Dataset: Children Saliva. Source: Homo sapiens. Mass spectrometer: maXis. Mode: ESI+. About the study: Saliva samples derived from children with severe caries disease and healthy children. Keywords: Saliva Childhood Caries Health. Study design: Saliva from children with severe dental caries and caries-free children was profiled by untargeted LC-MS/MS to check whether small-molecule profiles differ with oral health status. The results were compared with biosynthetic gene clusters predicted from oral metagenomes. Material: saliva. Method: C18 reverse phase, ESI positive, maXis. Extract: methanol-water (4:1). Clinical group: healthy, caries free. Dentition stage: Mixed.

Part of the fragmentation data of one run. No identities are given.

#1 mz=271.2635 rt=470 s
mz  I(rel)
97.1026  10
103.0671  8
125.0261  7
129.0894  3
155.1113  5
173.1587  5
214.1829  5
271.2665  100

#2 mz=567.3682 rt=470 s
mz  I(rel)
152.0470  9
211.0188  10
229.0874  10
259.1554  9
277.1757  55
278.1812  20
279.1918  55
313.1931  16
327.1616  66
329.1779  29
339.8012  9
399.0456  10
409.7737  11
447.2950  9
449.3267  9
533.3668  11
565.3126  10
567.3688  100

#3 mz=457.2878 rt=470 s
mz  I(rel)
113.0684  11
121.0114  9
137.1305  10
162.0638  14
203.1691  8
289.0983  38
322.3125  12
329.1776  12
330.1832  12
341.1821  8
345.1673  37
401.2231  100
402.2245  26
417.2957  10
455.2819  41
455.3434  13
455.5041  12
457.2829  80

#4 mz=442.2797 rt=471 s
mz  I(rel)
103.0539  2
108.0575  1
117.0726  1
137.0927  3
151.0228  3
152.0219  2
167.0163  3
168.0488  2
175.0678  1
184.0431  5
245.1348  3
282.1387  1
358.3183  1
386.2500  1
387.2545  2
422.2646  5
439.7290  1
442.2783  100

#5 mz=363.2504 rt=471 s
mz  I(rel)
117.0981  13
139.0743  12
149.1359  14
168.0963  8
177.0208  9
202.0966  11
203.9928  11
229.2141  12
243.0646  11
251.1246  10
295.2816  12
323.2666  15
343.2885  16
345.3078  8
347.2762  11
361.1537  10
361.2664  9
363.2551  100

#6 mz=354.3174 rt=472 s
mz  I(rel)
103.0554  8
109.1081  9
113.0774  8
123.0440  11
147.0819  8
159.0426  9
161.0981  9
175.0029  8
203.1562  11
228.1195  12
229.2200  11
297.2898  10
316.3173  9
331.3014  74
332.2970  17
333.8020  9
338.2777  11
354.3222  100

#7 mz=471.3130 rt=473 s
mz  I(rel)
95.0882  9
137.0197  12
152.0678  14
154.1074  10
162.9465  8
184.0654  9
231.0558  8
251.0500  11
264.0406  10
329.1714  15
341.1798  9
343.1571  9
402.3338  9
427.3301  9
454.3076  10
469.3015  26
469.3598  10
471.3116  100

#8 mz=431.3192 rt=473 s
mz  I(rel)
83.0849  27
115.0196  24
120.9941  100
125.1308  42
127.1262  21
131.0623  22
169.2073  24
175.0443  22
175.0782  28
181.1147  27
215.9738  23
307.1970  65
318.0469  29
395.3013  24
396.8245  28
414.3639  30
415.3427  31
429.3457  20

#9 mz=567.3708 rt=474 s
mz  I(rel)
177.1137  3
183.2017  4
195.1031  4
275.1661  3
277.1783  58
278.1799  13
279.1894  9
312.1720  4
313.1802  12
327.1601  30
328.1674  3
329.1746  11
329.2111  3
402.2543  3
446.3004  4
507.2878  4
525.3116  4
567.3685  100

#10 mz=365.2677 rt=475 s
mz  I(rel)
115.0667  22
123.1134  22
125.1301  19
177.0191  32
179.0737  17
191.1032  18
195.9580  18
214.0052  19
241.2089  19
247.1277  19
251.1967  20
295.2478  29
324.3242  16
328.2907  14
345.3062  19
349.2967  17
363.2644  17
365.2625  100

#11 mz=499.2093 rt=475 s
mz  I(rel)
185.0244  2
187.0218  5
226.0343  3
227.0406  9
258.0031  3
288.0164  14
290.0133  2
304.0110  100
305.0120  17
306.0112  9
313.0117  8
314.0142  3
315.0120  2
331.0227  16
332.0275  2
472.1978  14
473.2050  5
499.2118  3

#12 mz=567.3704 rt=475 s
mz  I(rel)
260.0202  4
277.1781  56
277.2132  4
278.1827  6
279.1939  7
288.0146  5
315.9379  4
317.9464  4
327.1574  41
328.1647  6
329.1784  9
417.9817  3
444.0165  4
457.0180  3
457.2195  4
527.6907  3
546.3934  4
567.3719  100

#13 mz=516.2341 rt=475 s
mz  I(rel)
187.0181  15
214.0311  14
227.0413  13
228.0434  9
258.0063  11
279.1091  10
288.0171  28
303.9592  10
304.0095  100
306.0196  12
313.0020  18
331.0199  39
472.1970  27
474.1966  9
499.2094  60
500.2156  18
501.2129  16
516.2389  12

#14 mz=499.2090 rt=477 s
mz  I(rel)
173.0062  3
187.0210  5
227.0420  6
258.0067  2
288.0152  13
289.0179  3
304.0103  100
305.0132  12
306.0045  8
313.0100  12
331.0229  13
332.0219  3
333.0211  2
454.1827  2
472.2007  14
473.1966  3
474.1981  2
499.2064  3

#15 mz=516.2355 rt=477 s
mz  I(rel)
139.0743  7
160.0463  9
195.1386  66
196.1404  18
242.9907  7
262.0167  10
304.0118  100
306.0222  16
313.0143  7
329.1442  7
331.0262  39
332.0108  15
332.0417  7
347.1508  32
378.3763  6
472.1994  19
499.2050  56
516.2361  10

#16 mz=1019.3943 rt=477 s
mz  I(rel)
194.9612  2
306.9962  3
325.2037  2
334.9965  5
501.1984  2
518.3459  1
519.3249  3
521.1907  100
522.1955  26
522.3776  2
523.1907  11
523.3168  2
524.1855  3
571.3917  1
589.4313  2
613.1878  2
772.3840  2
975.4367  2

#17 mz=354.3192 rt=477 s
mz  I(rel)
79.0221  16
89.0426  14
99.0610  24
101.0308  12
169.0851  10
235.9995  16
249.1848  32
250.1822  22
280.0320  12
295.2725  13
309.3194  15
313.2905  27
314.2977  19
318.3184  11
331.3010  77
332.3028  36
352.2896  13
354.3234  100

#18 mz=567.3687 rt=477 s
mz  I(rel)
103.9907  4
111.1223  5
198.2314  4
261.0158  4
277.1762  44
278.1784  10
291.1826  4
313.1900  4
315.9400  4
326.1484  5
327.1581  37
328.1636  4
336.3362  5
381.2268  4
423.3048  4
527.3191  4
565.4592  6
567.3705  100

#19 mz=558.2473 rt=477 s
mz  I(rel)
123.1184  40
195.0440  28
286.0237  27
304.0153  77
331.0218  56
332.0136  28
351.2078  27
356.0441  29
369.3257  44
420.3819  83
459.4390  30
486.4239  69
487.4291  100
499.2056  91
499.2528  27
500.2214  44
539.3470  32
544.3805  29

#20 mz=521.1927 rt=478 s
mz  I(rel)
95.0873  4
97.1059  3
121.9949  3
125.1309  4
193.0800  4
221.1078  4
223.0971  3
334.9855  4
380.3636  4
403.2127  3
463.3208  3
472.2850  3
487.3804  3
519.2996  7
519.3531  7
519.4686  6
519.5264  4
521.1887  100

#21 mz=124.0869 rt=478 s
mz  I(rel)
115.9635  3
124.0868  100

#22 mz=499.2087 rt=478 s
mz  I(rel)
111.1146  9
119.0952  8
123.1316  9
124.0378  8
188.0276  9
223.1261  9
242.9930  9
285.2303  8
288.0164  13
304.0075  100
305.0175  20
306.0004  13
313.0121  18
331.0161  8
443.2858  15
455.2285  8
497.3333  8
497.4308  10

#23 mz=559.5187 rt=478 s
mz  I(rel)
120.9973  6
123.1177  7
177.0858  4
193.0143  11
197.1258  4
215.9917  4
235.0697  4
255.1564  4
289.1840  8
295.2589  5
379.2151  4
420.3797  12
486.4282  29
487.4334  11
488.4509  17
489.4451  5
545.3745  5
559.5195  100

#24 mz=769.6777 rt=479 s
mz  I(rel)
162.9688  5
164.9905  10
179.0005  16
194.9917  16
197.0108  6
210.9922  8
213.0055  13
229.0022  10
267.0705  5
377.9758  5
397.3164  5
435.2861  5
435.3175  5
450.2925  6
470.3217  5
553.2167  5
693.4742  5
769.6707  100

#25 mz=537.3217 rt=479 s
mz  I(rel)
123.0396  28
129.0948  39
133.0827  32
208.0965  29
235.1653  30
281.0387  27
282.2478  35
282.2766  100
311.9822  35
316.2726  33
419.2353  72
479.3959  33
493.4522  39
498.2843  35
517.3605  35
523.3055  28
534.5069  41
534.5430  34

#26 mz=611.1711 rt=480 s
mz  I(rel)
167.0561  7
190.9992  7
223.0617  33
224.0641  9
266.9977  26
281.0514  14
285.0078  20
297.0827  13
299.0605  7
300.0609  7
355.0704  57
356.0748  30
357.0673  12
359.0314  9
371.1020  100
372.1025  23
373.0990  19
445.1225  18

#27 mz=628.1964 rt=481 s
mz  I(rel)
207.0338  13
223.0643  59
224.0573  11
225.0497  14
267.0013  18
281.0482  38
285.0084  26
297.0827  12
299.0615  27
300.0639  11
355.0716  100
356.0674  27
359.0309  12
371.1003  85
372.1049  47
373.1025  15
445.1199  30
446.1198  18

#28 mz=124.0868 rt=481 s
mz  I(rel)
123.0936  11
123.9897  1
124.0609  7
124.0878  100
124.1645  3

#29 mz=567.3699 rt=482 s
mz  I(rel)
99.1094  14
104.9881  18
122.0006  13
168.1852  12
173.1290  13
194.0251  17
196.0060  15
211.0304  13
277.1804  100
278.1801  13
280.1958  14
327.0955  15
328.1692  21
329.1735  25
419.3165  21
547.1561  16
565.3769  13
567.3704  41

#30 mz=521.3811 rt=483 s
mz  I(rel)
108.0564  7
120.9985  6
149.1370  6
163.1544  9
175.0751  9
177.1737  9
208.0921  7
218.1231  6
281.1201  9
312.2229  6
384.9509  7
406.2086  8
460.2606  7
477.3026  7
479.2969  5
519.3622  7
519.4969  12
521.3799  100

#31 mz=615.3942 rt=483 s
mz  I(rel)
101.0705  100
188.0245  18
305.2604  18
314.1947  18
322.2357  17
331.0258  18
345.0354  22
355.0656  17
356.0637  15
365.1948  15
380.1959  17
405.0243  28
415.3184  13
499.2107  31
513.2421  33
537.3088  16
538.3217  23
572.2141  42

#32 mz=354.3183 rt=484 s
mz  I(rel)
101.0436  33
109.0999  15
113.0771  37
117.0735  21
131.0870  17
159.1197  15
167.0692  16
172.0504  20
206.2006  20
226.1604  16
249.1831  19
293.2632  14
310.3202  21
313.2928  46
318.3310  21
331.2616  19
331.3055  100
332.3039  28

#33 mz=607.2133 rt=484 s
mz  I(rel)
207.9874  14
225.9956  4
227.1392  4
251.1320  5
323.2259  3
324.1305  3
329.1935  4
393.0346  3
421.0154  100
422.0159  16
423.0117  10
520.4113  3
547.2715  3
565.3069  10
567.3224  4
605.3523  5
605.4133  4
607.2128  26

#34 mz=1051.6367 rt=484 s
mz  I(rel)
178.0717  12
304.0220  13
312.1722  16
314.1722  13
323.2033  10
433.2881  19
438.3340  10
524.3370  12
535.3113  43
536.2583  12
537.3197  100
537.3981  14
538.3126  25
539.3107  22
585.3751  17
585.4136  10
598.1060  12
659.2312  11

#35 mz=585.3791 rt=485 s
mz  I(rel)
85.0639  2
123.1150  2
125.1432  1
141.1268  1
149.1438  1
167.1824  2
179.0758  1
223.0639  1
244.1408  2
257.2220  2
277.1768  2
371.1716  1
415.1671  3
543.3248  2
582.4099  2
583.3614  52
583.5367  1
585.3793  100

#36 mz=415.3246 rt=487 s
mz  I(rel)
99.0264  12
120.9958  21
121.1027  11
125.1249  12
141.0398  10
141.1229  10
161.1281  10
239.2413  13
274.1259  11
291.2030  17
339.2626  10
372.3004  10
374.3125  11
397.3484  10
413.2599  16
413.2912  10
413.3387  12
415.3206  100

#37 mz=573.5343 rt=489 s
mz  I(rel)
104.9809  4
198.1202  4
207.1318  7
244.0606  4
273.1897  4
276.0832  4
293.1679  5
347.1393  5
393.3633  5
397.2601  6
434.3971  10
500.4395  22
502.4474  6
558.5026  5
571.3673  10
571.4196  15
571.5234  35
573.5320  100

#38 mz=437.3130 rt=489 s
mz  I(rel)
80.9484  22
97.0998  13
139.1653  19
163.1467  18
167.0361  13
179.1841  17
182.0907  12
198.2323  17
312.1678  12
313.1754  18
358.3137  17
376.7923  12
378.3077  11
397.3213  14
421.3947  12
435.2924  17
435.3369  22
437.3126  100

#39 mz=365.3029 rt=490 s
mz  I(rel)
95.0838  17
99.1142  10
102.9876  7
109.1035  8
135.1142  6
159.1180  8
175.1446  8
179.1858  8
187.1545  8
227.0357  7
233.1767  6
248.2521  5
277.1411  6
329.3286  5
330.3487  6
349.2026  5
363.2896  30
365.3015  100

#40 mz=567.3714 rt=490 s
mz  I(rel)
122.9913  7
179.0441  6
184.1779  5
213.0270  5
275.2019  6
277.1776  83
278.1747  7
279.1954  4
281.2960  5
316.2534  5
327.1608  16
328.1678  10
355.2137  5
379.2107  5
386.2209  4
550.4181  4
564.0699  5
567.3661  100

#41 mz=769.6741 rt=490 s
mz  I(rel)
164.9826  4
179.0026  19
179.9965  8
180.9836  3
194.9958  13
195.9991  3
198.9876  8
205.0115  5
210.9911  6
213.0067  14
228.9982  3
263.0927  2
281.1024  3
282.1152  4
425.3542  3
429.3315  2
435.2668  3
769.6701  100

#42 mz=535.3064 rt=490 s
mz  I(rel)
120.9909  14
195.0812  14
204.8796  16
218.1232  19
228.9918  16
252.0526  16
421.3243  15
454.9767  19
458.2942  18
471.3350  26
476.3333  18
480.3965  15
513.3762  15
515.4023  28
533.3651  19
533.5064  24
533.5361  16
535.3127  100

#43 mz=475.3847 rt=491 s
mz  I(rel)
97.0992  22
99.0269  24
105.0019  38
120.9953  100
125.1333  28
180.9878  25
291.1998  41
305.1361  34
305.3178  21
348.3344  20
361.1875  63
415.3254  28
417.2498  44
457.3537  23
457.3876  26
473.3487  21
473.4105  39
475.3790  52

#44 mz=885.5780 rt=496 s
mz  I(rel)
89.0575  9
217.1615  9
225.0686  7
380.3961  8
412.3224  7
413.2740  22
414.2522  9
495.2448  11
495.3026  100
496.3026  37
497.3062  16
515.3600  9
517.3580  9
537.3307  19
739.0093  8
759.2949  9
846.5147  8
885.5706  13

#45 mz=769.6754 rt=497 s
mz  I(rel)
164.9842  9
165.0155  3
179.0013  26
180.0036  3
180.9805  5
194.9964  11
195.9964  3
197.0080  9
210.9894  7
213.0037  6
214.9841  3
228.9986  9
263.0917  6
431.1802  9
435.2778  3
435.3002  3
766.8049  3
769.6733  100

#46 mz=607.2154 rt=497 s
mz  I(rel)
121.1011  39
133.0854  30
142.0106  29
142.9803  30
193.1911  26
284.8120  35
371.1009  25
376.2552  21
380.2888  30
391.1313  28
421.0174  100
422.0174  56
423.0011  38
524.9697  23
559.7968  24
569.8160  32
603.9200  27
604.5087  31

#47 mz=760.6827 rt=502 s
mz  I(rel)
167.1430  4
195.1364  26
196.1423  4
226.2123  5
237.1460  4
240.2276  3
255.1580  93
256.1607  10
303.3083  5
321.3126  4
338.3411  79
339.3397  16
340.3464  6
355.0715  4
423.3459  100
424.3513  26
425.3528  6
760.6782  8

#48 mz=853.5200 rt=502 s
mz  I(rel)
151.1457  10
228.1179  11
253.1033  11
306.3170  12
415.1425  15
416.1436  25
417.1136  21
423.3321  10
431.1803  100
432.1815  25
433.3661  13
460.2560  10
462.3230  10
505.4721  11
521.3773  12
647.4955  9
699.9758  11
851.5686  10

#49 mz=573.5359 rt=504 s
mz  I(rel)
91.0521  3
123.1155  10
140.9970  4
178.0915  3
196.1318  3
212.9898  3
298.0478  4
434.3967  3
435.4014  4
436.4153  7
487.3257  3
500.4433  16
501.4491  4
513.3537  5
547.3980  3
571.4011  23
571.5140  5
573.5348  100

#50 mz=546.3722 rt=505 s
mz  I(rel)
101.0705  5
121.0996  3
147.1174  3
263.0794  11
264.0910  4
307.1903  3
319.1428  22
320.1447  8
375.2064  55
376.2154  14
431.2199  6
431.2666  36
432.2693  5
487.3314  100
488.3393  24
509.3152  12
543.3616  3
544.3650  3

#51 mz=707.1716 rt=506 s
mz  I(rel)
223.0670  3
224.0598  3
282.0451  2
282.2798  3
283.0518  2
284.0421  2
310.3089  3
356.0724  4
357.0697  5
372.1006  4
373.1011  10
374.0948  4
431.0854  4
445.1227  3
446.1151  2
447.1215  6
448.1163  2
707.1703  100

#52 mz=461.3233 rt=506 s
mz  I(rel)
111.1123  3
113.0530  2
125.1290  4
139.1105  2
189.1269  3
207.0928  2
217.0254  2
223.0614  8
224.0692  2
225.0437  2
293.1310  4
297.0809  3
343.2933  3
359.0285  2
391.3694  3
459.3658  2
459.4187  3
461.3256  100

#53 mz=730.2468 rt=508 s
mz  I(rel)
140.0697  95
281.2056  65
282.2775  56
283.0501  79
295.9815  61
326.9704  52
328.9623  70
352.3647  55
360.0367  71
415.3526  61
419.0996  63
431.0608  52
449.3583  73
515.2817  52
563.2108  52
610.3715  54
728.5865  60
730.2482  100

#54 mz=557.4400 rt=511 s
mz  I(rel)
163.0742  54
205.1701  23
221.1192  21
239.1266  41
239.1555  23
283.2825  21
292.1974  29
307.1071  18
311.2841  21
355.0782  26
438.3339  22
459.5031  23
486.4283  42
525.4094  53
526.4111  19
555.4162  39
555.4711  28
557.4426  100

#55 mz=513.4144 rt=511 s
mz  I(rel)
140.0400  53
151.1423  44
193.1588  81
201.1610  58
221.1487  52
240.1915  53
244.7918  47
267.2692  49
287.2440  42
313.2352  53
329.1837  52
346.1628  53
449.3267  48
457.2791  43
469.3340  50
471.3769  42
495.1376  45
511.3748  100

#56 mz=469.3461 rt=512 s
mz  I(rel)
109.0881  26
111.1220  31
123.1172  30
195.1314  25
209.1912  31
245.0921  48
301.1576  77
314.1832  29
425.3409  32
426.3320  38
427.3736  25
429.3636  27
430.2869  31
435.4070  25
453.4339  28
467.3576  40
467.4382  30
469.3506  100

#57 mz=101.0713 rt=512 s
mz  I(rel)
100.0742  9
101.0738  100
101.1165  20

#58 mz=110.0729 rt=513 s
mz  I(rel)
107.0781  100

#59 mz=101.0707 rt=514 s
mz  I(rel)
98.9970  29
101.0700  100

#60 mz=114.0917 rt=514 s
mz  I(rel)
93.5049  14
114.0915  100

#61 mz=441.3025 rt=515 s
mz  I(rel)
137.0927  14
145.0603  12
167.9925  14
189.1685  15
197.9568  13
199.9639  100
200.9685  15
201.9646  36
241.2140  13
259.2103  15
271.9897  16
325.2765  13
397.4009  13
399.3148  16
401.3404  14
422.2400  13
439.3589  30
439.3896  22

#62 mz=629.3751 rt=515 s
mz  I(rel)
76.0775  22
115.1321  25
167.1404  26
176.1427  32
190.1294  21
228.1722  21
282.0406  22
312.2723  21
342.1796  22
403.4633  26
455.2659  21
458.3286  21
573.4883  22
592.3453  32
626.5147  22
627.4016  40
627.4850  26
629.3657  100

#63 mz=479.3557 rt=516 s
mz  I(rel)
165.0729  6
181.1196  4
181.1569  3
183.0802  5
184.1982  3
191.1386  3
206.1132  9
221.1353  59
222.1379  4
223.1320  4
239.1483  15
241.1087  3
293.1552  20
345.3488  4
359.3410  3
377.3224  3
439.3459  5
479.3558  100

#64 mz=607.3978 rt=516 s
mz  I(rel)
110.0742  34
141.1267  27
159.0646  32
230.0023  31
247.0254  31
280.2880  26
307.1346  31
310.3051  27
441.2260  28
468.4298  27
495.2514  52
496.2618  29
604.4307  30
604.4744  34
605.3331  26
605.4248  44
605.4782  28
607.4000  100

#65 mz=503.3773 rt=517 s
mz  I(rel)
85.0966  19
95.0832  20
104.9996  67
109.0967  22
137.1315  21
143.1086  20
193.1934  22
223.2356  20
247.9286  20
277.1120  25
317.1777  22
345.1978  27
391.1979  32
447.2430  46
501.3389  32
501.3799  31
501.4283  32
503.3714  100

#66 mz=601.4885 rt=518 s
mz  I(rel)
123.1146  8
170.9970  8
179.0080  11
196.9713  15
210.9868  7
213.0056  8
228.9987  20
267.0305  7
269.0840  7
284.0546  9
299.0791  11
301.0597  21
340.3374  9
541.3760  7
598.4548  9
599.4258  8
599.4749  11
601.4871  100

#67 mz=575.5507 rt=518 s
mz  I(rel)
123.1202  6
223.0635  4
251.0469  5
419.2413  6
436.4102  6
457.2827  5
458.2901  5
500.4630  4
501.4509  3
502.4557  18
503.4706  7
514.3503  4
515.3335  4
517.3486  4
535.3322  8
536.3436  4
573.5314  32
575.5496  100

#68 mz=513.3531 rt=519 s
mz  I(rel)
97.0651  41
109.1039  57
113.0573  37
123.1179  72
135.0719  29
207.2102  50
219.2122  34
251.0478  32
289.0928  39
314.2013  29
345.1705  42
401.2220  100
457.2852  85
458.2851  44
459.2668  31
493.4935  38
511.3588  29
513.3501  85

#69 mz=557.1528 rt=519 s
mz  I(rel)
113.1347  18
241.0998  19
242.1177  15
279.1497  18
317.1298  20
373.0891  20
373.1874  19
374.2014  19
429.2529  87
485.3140  43
513.3651  20
514.3556  22
521.4382  19
541.3844  100
542.3843  39
555.3932  16
555.4196  23
557.1610  45

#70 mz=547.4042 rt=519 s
mz  I(rel)
85.1039  13
97.1037  8
123.0404  7
142.1012  7
179.1776  10
183.1047  10
184.0697  7
231.2070  8
279.1752  8
361.1989  8
362.2334  8
363.2070  9
379.2266  9
418.2103  9
475.4296  10
529.3889  12
545.4596  11
547.4066  100

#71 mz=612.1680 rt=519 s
mz  I(rel)
101.0763  16
207.0315  31
209.0101  17
223.0643  52
225.0411  14
248.0662  15
249.9950  20
265.0189  18
281.0508  79
297.0871  48
298.0851  27
299.0636  100
300.0689  17
355.0728  58
356.0705  44
357.0691  38
371.0967  34
373.0823  32

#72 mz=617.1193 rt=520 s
mz  I(rel)
81.0702  4
101.0697  5
119.0874  5
207.0289  5
224.0717  4
283.0544  4
297.0780  4
298.0864  4
299.0798  8
301.0709  4
355.0753  7
363.2912  3
366.2784  4
371.0988  4
573.3716  3
615.4515  6
615.5958  12
617.1197  100

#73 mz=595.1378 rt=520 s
mz  I(rel)
207.0363  10
223.0611  13
224.0722  12
225.0535  16
226.0435  10
227.0561  10
267.9951  15
281.0517  25
283.0333  18
285.0103  20
286.0089  10
297.0830  64
299.0636  74
300.0582  24
301.0588  10
355.0698  100
356.0788  17
371.1033  21

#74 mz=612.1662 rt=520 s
mz  I(rel)
189.1284  13
223.0639  88
224.0681  30
225.0382  31
267.0025  17
281.0508  61
285.0085  15
297.0796  66
299.0636  76
299.3052  12
300.0637  53
301.0580  21
355.0736  100
356.0669  41
357.0669  18
371.1020  13
373.0889  18
595.1374  25
